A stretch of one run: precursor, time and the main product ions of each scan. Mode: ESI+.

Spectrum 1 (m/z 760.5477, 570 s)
184.071 [100]
476.275 [53]
760.538 [28]
477.275 [11]
185.076 [6]
226.953 [6]
477.204 [4]
757.585 [3]
758.547 [3]
158.962 [3]
478.280 [3]
216.926 [2]
226.910 [2]
218.917 [2]
478.254 [2]

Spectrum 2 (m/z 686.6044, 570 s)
686.605 [100]
560.503 [14]
218.920 [6]
297.179 [6]
561.502 [6]
684.557 [5]
216.918 [4]
562.514 [3]
683.555 [3]
562.466 [3]
301.152 [3]
135.002 [2]
345.189 [2]
494.273 [2]
165.093 [2]
431.265 [2]
244.869 [2]
615.484 [2]

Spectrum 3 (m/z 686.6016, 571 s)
686.605 [100]
560.502 [19]
301.211 [10]
561.517 [8]
216.921 [7]
226.948 [7]
683.521 [5]
303.232 [5]
218.919 [5]
684.549 [4]
297.178 [4]
348.028 [4]
569.385 [4]
149.956 [4]
305.218 [4]
158.969 [4]
267.278 [4]
328.166 [4]

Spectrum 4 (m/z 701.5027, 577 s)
419.251 [100]
645.365 [22]
184.071 [20]
420.251 [19]
562.513 [19]
226.952 [14]
563.517 [10]
701.499 [9]
646.351 [9]
574.506 [8]
419.178 [6]
699.566 [4]
327.207 [3]
158.957 [3]
327.229 [3]
575.492 [3]
419.353 [3]
647.375 [3]

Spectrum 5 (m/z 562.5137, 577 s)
562.509 [100]
560.498 [32]
262.226 [9]
560.417 [8]
494.275 [8]
494.250 [8]
359.181 [6]
264.261 [5]
195.058 [5]
299.126 [5]
560.287 [5]
244.173 [5]
158.961 [4]
262.184 [4]
226.932 [4]
278.273 [4]
457.323 [4]
176.063 [4]

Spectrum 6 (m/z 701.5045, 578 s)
419.252 [100]
184.072 [95]
226.948 [48]
562.520 [48]
645.361 [32]
574.508 [31]
420.258 [26]
563.520 [23]
646.364 [23]
701.510 [16]
327.220 [12]
562.452 [12]
647.369 [11]
200.947 [9]
629.523 [9]
646.319 [8]
575.513 [7]
427.854 [7]

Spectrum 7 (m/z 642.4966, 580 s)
574.514 [100]
575.517 [29]
574.426 [17]
576.507 [12]
327.229 [10]
575.464 [9]
640.468 [8]
323.184 [7]
283.260 [7]
325.221 [7]
642.498 [7]
574.358 [5]
278.279 [5]
226.948 [5]
362.238 [5]
577.514 [5]
216.922 [4]
261.148 [4]

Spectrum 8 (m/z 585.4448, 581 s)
585.442 [100]
529.395 [8]
301.208 [8]
583.496 [7]
226.950 [7]
303.227 [5]
530.368 [5]
226.932 [4]
512.386 [4]
135.002 [4]
583.552 [4]
207.107 [4]
162.053 [4]
359.162 [4]
255.225 [4]
511.365 [4]
583.450 [4]
109.077 [4]

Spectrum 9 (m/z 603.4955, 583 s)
347.252 [100]
603.495 [76]
347.203 [22]
216.919 [19]
345.233 [17]
601.480 [16]
135.000 [15]
348.253 [15]
327.224 [15]
200.953 [10]
327.195 [9]
323.163 [8]
325.201 [8]
600.439 [8]
346.277 [8]
346.225 [8]
323.193 [8]
600.531 [8]

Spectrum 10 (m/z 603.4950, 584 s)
603.496 [100]
347.253 [78]
348.253 [19]
323.191 [12]
601.516 [10]
600.551 [9]
135.004 [9]
200.951 [9]
348.227 [9]
349.273 [8]
601.451 [7]
319.223 [7]
345.203 [6]
542.497 [6]
216.927 [5]
218.913 [5]
345.240 [5]
327.228 [5]

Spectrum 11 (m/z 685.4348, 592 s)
685.433 [100]
216.914 [1]

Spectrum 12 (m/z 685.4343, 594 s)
685.435 [100]

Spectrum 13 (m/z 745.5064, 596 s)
325.209 [100]
327.227 [76]
326.218 [27]
184.073 [23]
226.951 [20]
328.233 [18]
270.981 [16]
686.419 [16]
200.938 [15]
685.438 [14]
327.175 [13]
218.905 [10]
158.961 [10]
336.935 [9]
366.237 [9]
419.246 [8]
336.906 [8]
135.005 [7]

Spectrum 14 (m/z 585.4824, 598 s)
303.226 [100]
585.482 [25]
304.233 [24]
302.228 [22]
306.245 [16]
305.240 [14]
327.206 [11]
325.224 [10]
326.198 [8]
301.205 [8]
145.020 [6]
125.133 [6]
174.132 [6]
200.935 [6]
158.966 [6]
312.026 [6]

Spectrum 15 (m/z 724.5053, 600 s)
685.436 [100]
588.528 [53]
686.437 [29]
589.533 [22]
687.435 [8]
685.266 [5]
216.930 [4]
590.526 [4]
327.229 [4]
244.975 [3]
226.952 [2]
200.951 [2]
543.474 [2]
685.188 [2]
722.554 [2]

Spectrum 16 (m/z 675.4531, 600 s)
325.209 [100]
327.227 [86]
200.951 [28]
326.206 [27]
605.523 [16]
328.232 [16]
673.552 [13]
606.531 [11]
673.512 [10]
336.927 [10]
135.000 [10]
216.917 [9]
218.923 [8]
226.957 [8]
672.516 [7]
333.274 [6]
326.145 [6]
270.969 [6]

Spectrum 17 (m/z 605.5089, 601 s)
325.210 [100]
605.512 [73]
327.227 [51]
200.953 [30]
349.265 [26]
326.224 [14]
603.469 [13]
347.247 [12]
350.256 [8]
328.226 [8]
349.190 [8]
216.915 [7]
327.159 [7]
326.174 [6]
602.471 [6]
134.012 [5]
351.199 [5]
535.494 [5]

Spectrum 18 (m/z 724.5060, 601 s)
685.438 [100]
588.533 [61]
686.444 [33]
589.541 [17]
226.947 [10]
687.433 [5]
666.472 [5]
542.495 [5]
146.979 [4]
687.382 [4]
542.459 [3]
260.932 [3]
216.920 [3]
200.947 [3]
158.951 [3]
588.385 [3]
590.538 [3]
721.518 [2]

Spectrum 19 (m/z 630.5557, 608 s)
630.558 [100]
226.949 [17]
347.259 [16]
349.272 [12]
158.960 [10]
347.227 [10]
135.004 [10]
628.503 [9]
494.293 [8]
348.250 [7]
350.285 [6]
123.123 [5]
628.573 [5]
495.285 [4]
627.504 [4]
216.918 [4]
345.220 [4]
161.014 [4]

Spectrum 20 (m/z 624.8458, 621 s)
622.028 [100]
226.950 [45]
216.921 [38]
158.960 [22]
623.025 [22]
540.002 [17]
477.984 [8]
622.981 [7]
200.949 [7]
413.984 [6]
415.981 [6]
415.913 [5]
216.877 [5]
393.954 [5]
455.997 [4]
160.965 [4]
176.064 [4]
393.980 [4]

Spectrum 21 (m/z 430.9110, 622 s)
158.963 [100]
226.952 [46]
226.932 [19]
429.268 [10]
184.976 [5]

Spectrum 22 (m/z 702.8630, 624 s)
226.950 [100]
184.071 [28]
158.965 [19]
362.919 [9]
135.008 [5]
216.926 [4]
430.889 [4]
227.954 [4]
294.937 [4]
228.963 [4]
166.048 [4]
422.289 [3]
98.992 [3]
699.598 [3]
226.905 [3]
208.890 [3]
301.207 [3]
362.768 [3]

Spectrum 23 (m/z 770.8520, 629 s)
226.950 [100]
184.072 [15]
158.960 [15]
362.928 [9]
430.899 [7]
226.878 [5]
704.586 [5]
216.929 [4]
218.919 [4]
175.031 [4]
176.064 [4]
296.996 [3]
768.471 [3]
336.206 [3]
227.959 [3]
294.920 [3]
270.979 [3]
527.254 [3]

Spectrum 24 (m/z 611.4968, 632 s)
329.241 [100]
325.213 [64]
331.259 [51]
200.950 [41]
330.240 [27]
283.261 [25]
326.209 [22]
135.002 [21]
270.974 [19]
332.257 [19]
216.926 [13]
329.195 [13]
303.221 [10]
609.345 [10]
158.968 [9]
331.188 [8]
202.959 [8]
284.269 [7]

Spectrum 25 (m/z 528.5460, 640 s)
528.547 [100]
158.963 [2]
325.193 [1]
526.515 [1]
158.939 [1]
526.545 [1]
187.995 [1]
226.949 [1]
525.378 [1]
199.130 [1]

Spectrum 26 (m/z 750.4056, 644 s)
709.377 [100]
711.379 [54]
710.381 [34]
712.385 [22]
616.566 [20]
226.950 [15]
270.978 [8]
216.924 [8]
617.569 [7]
134.999 [7]
709.184 [7]
711.259 [6]
710.275 [5]
694.377 [4]
616.484 [4]
176.973 [3]
329.205 [3]
495.325 [3]

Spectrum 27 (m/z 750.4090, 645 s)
709.376 [100]
710.388 [63]
711.384 [55]
226.951 [21]
712.372 [15]
270.964 [15]
616.540 [14]
710.304 [14]
709.260 [13]
216.925 [13]
227.958 [6]
695.324 [6]
312.034 [5]
711.240 [5]
713.392 [5]
158.953 [5]
287.973 [5]
135.001 [4]

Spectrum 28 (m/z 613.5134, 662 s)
331.260 [100]
134.999 [52]
270.972 [19]
332.264 [18]
226.955 [12]
136.005 [9]
283.252 [8]
216.925 [7]
204.981 [7]
331.190 [7]
340.995 [6]
134.017 [6]
610.558 [6]
329.231 [5]
610.349 [5]

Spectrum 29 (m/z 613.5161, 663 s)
331.257 [100]
135.000 [28]
332.262 [19]
305.233 [16]
613.514 [9]
332.194 [7]
283.267 [6]
270.951 [6]
270.981 [6]
333.267 [6]
226.941 [4]
250.223 [4]
204.054 [4]
272.976 [4]
284.272 [4]
245.211 [3]
121.093 [3]
135.025 [3]

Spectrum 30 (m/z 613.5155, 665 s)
331.258 [100]
332.259 [23]
305.246 [14]
135.001 [10]
613.517 [9]
270.981 [6]
283.260 [6]
226.945 [4]
284.264 [2]
158.956 [2]
333.267 [2]

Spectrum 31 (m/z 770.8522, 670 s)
226.949 [100]
158.962 [14]
362.929 [13]
430.917 [10]
294.936 [9]
184.068 [7]
631.575 [5]
176.061 [5]
270.978 [4]
200.954 [3]
158.934 [3]
767.616 [3]
632.577 [3]
227.953 [3]
362.850 [3]
701.543 [3]
294.849 [3]
216.924 [3]

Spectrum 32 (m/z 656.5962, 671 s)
656.590 [100]
315.000 [14]
226.954 [11]
216.919 [9]
331.262 [6]
158.965 [6]
311.295 [6]
588.415 [5]
319.003 [5]
586.695 [5]
589.005 [5]
324.988 [5]
521.235 [5]

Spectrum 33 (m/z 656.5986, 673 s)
656.592 [100]
135.004 [13]
331.255 [10]
226.949 [9]
298.287 [8]
297.273 [7]
270.975 [6]
319.184 [4]
511.315 [4]
133.995 [4]

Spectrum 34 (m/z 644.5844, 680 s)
642.598 [100]
641.525 [52]
226.952 [45]
510.286 [36]
373.188 [35]
642.531 [34]
510.225 [32]
158.961 [29]
134.995 [28]
477.335 [28]
307.267 [28]
246.023 [26]

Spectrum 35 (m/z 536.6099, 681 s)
536.607 [100]
200.944 [10]
226.943 [7]
282.286 [5]
221.005 [5]

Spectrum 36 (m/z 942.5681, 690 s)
226.951 [100]
158.960 [41]
294.939 [18]
670.610 [16]
671.613 [12]
806.561 [8]
158.933 [6]
362.920 [5]
270.971 [5]
146.982 [5]
228.961 [4]
871.562 [4]
135.000 [4]
671.459 [4]
430.905 [4]
623.509 [4]
159.897 [4]
871.653 [4]

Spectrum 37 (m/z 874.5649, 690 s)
158.963 [100]
226.951 [72]
670.620 [17]
146.979 [15]
672.608 [13]
807.544 [12]
226.915 [12]
806.583 [11]
671.606 [11]
270.966 [8]
670.507 [8]
227.950 [8]
601.541 [7]
747.502 [6]
748.509 [6]
623.493 [6]
871.556 [5]
362.918 [5]

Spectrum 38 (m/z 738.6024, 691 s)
670.616 [100]
671.614 [54]
672.618 [13]
226.955 [11]
671.522 [8]
670.468 [5]
671.442 [4]
135.001 [3]
331.262 [3]
270.978 [2]
216.923 [2]
735.454 [2]
673.614 [2]

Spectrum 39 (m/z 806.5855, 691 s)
670.614 [100]
671.613 [65]
672.618 [21]
226.946 [14]
146.981 [14]
624.500 [10]
623.473 [10]
623.514 [10]
184.072 [9]
747.508 [7]
670.487 [6]
672.570 [5]
135.008 [5]
158.954 [5]
270.975 [4]
362.897 [4]
670.456 [4]
601.516 [4]

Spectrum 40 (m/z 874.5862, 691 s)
226.951 [100]
158.963 [96]
670.614 [26]
671.614 [20]
623.477 [15]
623.518 [13]
806.584 [12]
270.987 [10]
747.492 [10]
806.511 [8]
624.494 [7]
362.935 [6]
246.015 [6]
807.555 [6]
870.543 [5]
270.901 [5]
146.981 [5]
621.502 [4]

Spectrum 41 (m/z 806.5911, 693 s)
670.611 [100]
671.616 [46]
672.614 [11]
270.985 [9]
226.948 [8]
670.490 [7]
670.456 [7]
623.518 [6]
624.513 [6]
146.979 [5]
134.999 [4]
623.476 [4]
601.510 [4]
747.484 [3]
677.519 [3]
212.958 [3]
184.073 [3]
626.588 [3]

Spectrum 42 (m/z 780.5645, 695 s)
644.597 [100]
645.601 [56]
184.076 [29]
146.978 [29]
226.951 [11]
597.482 [9]
645.485 [7]
646.620 [7]
598.498 [7]
598.463 [6]
722.474 [6]
575.493 [5]
216.927 [5]
721.458 [4]
645.446 [4]
526.239 [4]
465.243 [4]
200.954 [4]

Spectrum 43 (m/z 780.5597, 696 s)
644.590 [100]
645.595 [40]
146.979 [22]
184.069 [11]
646.596 [10]
721.477 [10]
575.497 [9]
597.464 [8]
226.951 [6]
576.501 [5]
644.455 [5]
780.555 [5]
598.487 [5]
158.965 [5]
526.240 [4]
575.453 [4]
645.461 [3]
647.586 [3]

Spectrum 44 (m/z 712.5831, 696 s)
644.588 [100]
645.594 [33]
646.586 [13]
644.428 [7]
226.948 [2]
176.062 [2]
305.006 [2]

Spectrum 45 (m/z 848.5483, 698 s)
226.951 [100]
158.964 [96]
644.598 [27]
645.599 [15]
146.980 [15]
721.434 [13]
721.487 [11]
597.467 [10]
781.540 [9]
781.422 [8]
646.608 [8]
781.489 [7]
526.259 [7]
134.996 [7]
227.955 [7]
780.526 [7]
200.950 [6]
644.408 [6]

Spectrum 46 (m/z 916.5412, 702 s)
226.950 [100]
158.964 [23]
780.548 [13]
294.936 [12]
146.984 [12]
158.943 [9]
721.455 [9]
644.583 [9]
270.978 [7]
642.122 [6]
227.948 [6]
780.481 [6]
645.559 [6]
645.604 [5]
781.537 [5]
218.929 [4]
781.403 [4]
782.503 [4]

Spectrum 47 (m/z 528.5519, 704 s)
528.545 [100]
158.961 [12]
254.973 [4]
316.959 [4]

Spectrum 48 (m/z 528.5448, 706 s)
528.552 [100]
158.963 [15]
172.969 [6]
132.985 [6]
186.989 [6]
323.153 [6]
135.000 [6]
226.942 [5]
196.004 [5]
325.180 [5]
255.056 [5]

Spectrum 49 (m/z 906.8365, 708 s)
226.952 [100]
430.918 [47]
362.927 [36]
498.899 [18]
158.962 [15]
294.940 [9]
298.028 [8]
430.814 [6]
566.879 [5]
566.967 [5]
242.778 [4]
362.831 [4]
634.906 [4]
676.836 [4]
106.969 [4]
343.032 [4]
498.832 [4]
634.853 [4]

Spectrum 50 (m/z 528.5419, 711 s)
528.549 [100]
158.969 [14]
211.028 [8]
526.528 [6]
201.881 [5]

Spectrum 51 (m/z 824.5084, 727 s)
542.252 [100]
824.502 [84]
543.255 [27]
226.948 [10]
544.263 [10]
216.927 [8]
754.474 [7]
542.139 [6]
544.215 [5]
526.251 [4]
691.653 [4]
542.106 [4]
690.618 [4]
158.968 [3]
146.981 [3]
755.452 [3]
421.887 [3]
545.227 [3]

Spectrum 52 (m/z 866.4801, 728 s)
798.492 [100]
542.253 [42]
799.486 [33]
798.426 [24]
146.986 [14]
200.951 [14]
226.947 [13]
800.481 [12]
158.965 [9]
216.925 [8]
543.265 [6]
362.903 [6]
226.906 [6]
542.147 [6]
801.507 [5]
540.898 [5]
780.482 [5]
544.251 [5]

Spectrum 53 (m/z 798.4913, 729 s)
798.492 [100]
542.255 [92]
543.242 [25]
184.073 [22]
677.519 [21]
502.263 [17]
226.951 [13]
484.257 [12]
146.979 [10]
736.479 [8]
148.005 [6]
544.257 [6]
784.539 [6]
147.985 [6]
395.259 [6]
545.259 [5]
659.615 [5]
795.494 [5]

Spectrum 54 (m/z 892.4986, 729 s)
824.505 [100]
825.517 [38]
542.256 [29]
826.511 [16]
226.950 [14]
543.252 [10]
826.441 [9]
544.246 [7]
420.882 [5]
158.966 [5]
146.980 [5]
754.476 [5]
216.926 [4]
827.509 [4]
754.439 [4]
755.463 [4]
825.387 [4]
822.514 [4]

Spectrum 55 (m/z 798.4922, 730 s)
542.247 [100]
798.496 [82]
184.072 [34]
543.256 [25]
677.509 [20]
146.981 [17]
484.248 [15]
502.258 [13]
796.471 [12]
544.241 [11]
148.001 [9]
226.957 [8]
659.508 [8]
675.495 [6]
216.921 [6]
395.251 [6]
520.215 [5]
226.935 [5]

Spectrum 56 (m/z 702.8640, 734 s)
226.950 [100]
184.072 [29]
362.924 [24]
430.913 [14]
158.964 [11]
294.937 [7]
227.948 [3]
498.902 [2]
185.077 [2]
228.954 [2]

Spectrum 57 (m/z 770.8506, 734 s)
226.950 [100]
362.924 [19]
158.962 [15]
430.908 [10]
184.071 [9]
294.937 [6]
227.953 [4]

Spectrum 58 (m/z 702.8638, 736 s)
226.950 [100]
184.072 [26]
158.962 [19]
362.925 [9]
430.911 [5]
294.937 [4]
227.957 [3]

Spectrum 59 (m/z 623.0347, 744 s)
540.004 [100]
623.033 [85]
477.988 [48]
558.019 [38]
393.976 [23]
455.979 [19]
475.990 [16]
415.967 [15]
331.954 [14]
413.973 [13]
541.012 [12]
291.937 [8]
353.954 [8]
477.934 [8]
457.980 [7]
290.913 [7]
125.988 [7]
351.958 [7]

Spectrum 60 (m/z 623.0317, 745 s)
540.007 [100]
623.033 [87]
477.986 [49]
393.971 [31]
558.016 [27]
475.989 [26]
415.975 [24]
541.002 [21]
455.984 [19]
331.957 [18]
413.970 [16]
289.945 [12]
351.963 [11]
391.965 [8]
248.973 [7]
457.985 [7]
411.984 [7]
475.929 [6]

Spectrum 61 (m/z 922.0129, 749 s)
922.020 [100]
301.136 [12]
301.120 [8]
302.159 [6]
289.204 [6]
645.565 [5]
808.729 [5]
698.773 [4]
789.963 [4]

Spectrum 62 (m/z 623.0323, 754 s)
540.006 [100]
623.034 [92]
477.989 [44]
558.017 [38]
475.991 [24]
393.972 [21]
455.989 [20]
413.978 [14]
331.952 [13]
415.970 [12]
541.005 [12]
373.968 [8]
351.959 [7]
457.980 [7]
478.987 [6]
333.949 [6]
287.946 [6]
289.941 [5]

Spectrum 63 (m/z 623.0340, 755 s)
540.003 [100]
623.032 [98]
477.987 [45]
558.017 [36]
475.995 [26]
393.969 [23]
455.992 [22]
413.979 [19]
415.973 [16]
331.949 [14]
541.013 [12]
289.939 [9]
351.954 [8]
353.957 [7]
395.967 [6]
269.941 [6]
457.983 [6]
290.932 [6]

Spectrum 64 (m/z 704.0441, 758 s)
644.011 [100]
184.071 [20]
644.978 [18]
622.025 [15]
529.859 [8]
643.906 [7]
530.840 [6]
590.294 [6]
177.158 [6]
564.965 [6]
166.937 [6]
471.429 [6]

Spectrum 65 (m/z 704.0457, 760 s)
644.009 [100]
184.074 [25]
643.941 [17]
645.026 [12]
643.890 [6]
646.010 [6]
602.033 [6]
622.043 [5]
432.281 [5]
124.999 [4]
256.217 [4]
441.124 [4]
472.821 [4]
610.367 [4]
645.971 [4]

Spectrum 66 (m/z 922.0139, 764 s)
922.018 [100]
301.144 [11]
677.954 [3]
559.808 [3]
301.067 [3]
622.013 [2]
790.021 [2]
667.841 [2]
520.329 [2]
734.541 [2]

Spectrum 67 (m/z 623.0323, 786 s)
540.006 [100]
623.031 [93]
477.989 [37]
558.017 [33]
393.971 [25]
475.994 [24]
455.987 [16]
413.977 [16]
331.952 [12]
415.973 [12]
541.009 [12]
351.960 [10]
289.941 [8]
457.976 [6]
269.938 [5]
287.948 [5]
395.971 [5]
333.951 [5]

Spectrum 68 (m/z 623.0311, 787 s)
540.006 [100]
623.031 [91]
477.989 [39]
558.018 [37]
475.992 [21]
393.970 [21]
455.988 [15]
413.978 [14]
415.972 [13]
541.009 [12]
331.952 [11]
457.977 [7]
351.959 [6]
289.943 [6]
353.957 [6]
478.984 [5]
269.934 [5]
373.964 [5]

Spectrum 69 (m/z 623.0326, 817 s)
540.005 [100]
623.032 [92]
477.990 [39]
558.014 [32]
475.994 [25]
393.970 [23]
413.976 [16]
455.984 [15]
415.970 [14]
331.953 [11]
541.007 [11]
351.960 [10]
457.986 [7]
289.941 [7]
290.925 [6]
291.938 [5]
478.983 [5]
287.948 [5]

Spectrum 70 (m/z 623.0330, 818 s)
540.006 [100]
623.032 [89]
477.990 [39]
558.017 [33]
393.971 [27]
475.992 [24]
455.987 [19]
413.975 [14]
415.974 [14]
541.011 [13]
331.951 [11]
351.960 [9]
289.941 [8]
457.982 [6]
478.986 [5]
353.956 [5]
395.965 [5]
329.958 [5]

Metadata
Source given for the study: animalia
MS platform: maXis
Preparation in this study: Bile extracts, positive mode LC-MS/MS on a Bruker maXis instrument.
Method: positive mode LC-MS/MS, maXis
Material: bile
Dataset: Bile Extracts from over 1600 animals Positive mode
